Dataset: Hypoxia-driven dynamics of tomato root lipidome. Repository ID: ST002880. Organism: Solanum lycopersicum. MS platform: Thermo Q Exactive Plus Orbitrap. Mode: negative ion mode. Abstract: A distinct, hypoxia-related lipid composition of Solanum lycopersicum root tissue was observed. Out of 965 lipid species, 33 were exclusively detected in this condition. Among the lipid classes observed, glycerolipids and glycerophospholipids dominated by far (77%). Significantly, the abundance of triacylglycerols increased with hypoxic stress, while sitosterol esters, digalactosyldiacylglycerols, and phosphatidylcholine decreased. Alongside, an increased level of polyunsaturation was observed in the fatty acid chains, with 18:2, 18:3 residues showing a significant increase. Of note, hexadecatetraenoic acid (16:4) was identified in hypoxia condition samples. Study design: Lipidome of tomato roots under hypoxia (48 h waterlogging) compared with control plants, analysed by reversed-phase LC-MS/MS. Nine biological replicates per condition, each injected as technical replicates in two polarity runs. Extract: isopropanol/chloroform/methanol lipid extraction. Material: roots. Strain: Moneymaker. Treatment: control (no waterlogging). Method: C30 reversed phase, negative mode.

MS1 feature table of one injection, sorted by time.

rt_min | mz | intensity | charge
11.95 | 866.4277 | 8.6e4 | -
11.98 | 112.9977 | 6.4e4 | -
11.98 | 294.1796 | 6.3e4 | -
12.01 | 115.9236 | 1.9e5 | -
12.01 | 158.9814 | 1.9e5 | -
12.01 | 158.9799 | 1.4e5 | -
12.01 | 119.9333 | 6.5e4 | -
12.01 | 790.5689 | 5.0e4 | -
12.03 | 780.5189 | 3.7e5 | 1
12.03 | 130.9278 | 3.6e5 | -
12.03 | 483.1960 | 1.6e5 | 1
12.03 | 158.9102 | 1.4e5 | -
12.03 | 115.8795 | 1.3e5 | -
12.03 | 629.1266 | 1.0e5 | -
12.03 | 144.9277 | 7.5e4 | -
12.03 | 144.9797 | 5.8e4 | -
12.06 | 754.5031 | 1.8e5 | 1
12.06 | 111.0074 | 7.0e4 | -
12.06 | 849.4418 | 5.3e4 | -
12.06 | 193.0274 | 5.2e4 | -
12.06 | 113.0246 | 5.1e4 | -
12.08 | 102.9306 | 2.0e5 | -
12.08 | 158.9677 | 2.0e5 | -
12.08 | 115.9151 | 1.8e5 | -
12.08 | 159.0405 | 1.5e5 | -
12.08 | 115.9605 | 1.4e5 | -
12.08 | 116.9684 | 8.0e4 | -
12.08 | 157.9834 | 7.9e4 | -
12.11 | 144.9587 | 1.0e5 | -
12.11 | 830.4738 | 5.7e4 | -
12.14 | 858.4681 | 3.6e5 | 1
12.14 | 870.5260 | 2.3e5 | 1
12.14 | 748.5144 | 1.8e5 | 1
12.14 | 158.9083 | 1.3e5 | -
12.14 | 815.4607 | 8.7e4 | 1
12.14 | 848.4393 | 8.0e4 | -
12.14 | 812.4626 | 5.8e4 | 1
12.14 | 832.4698 | 5.6e4 | -
12.16 | 118.9351 | 1.9e5 | -
12.16 | 758.4710 | 9.3e4 | -
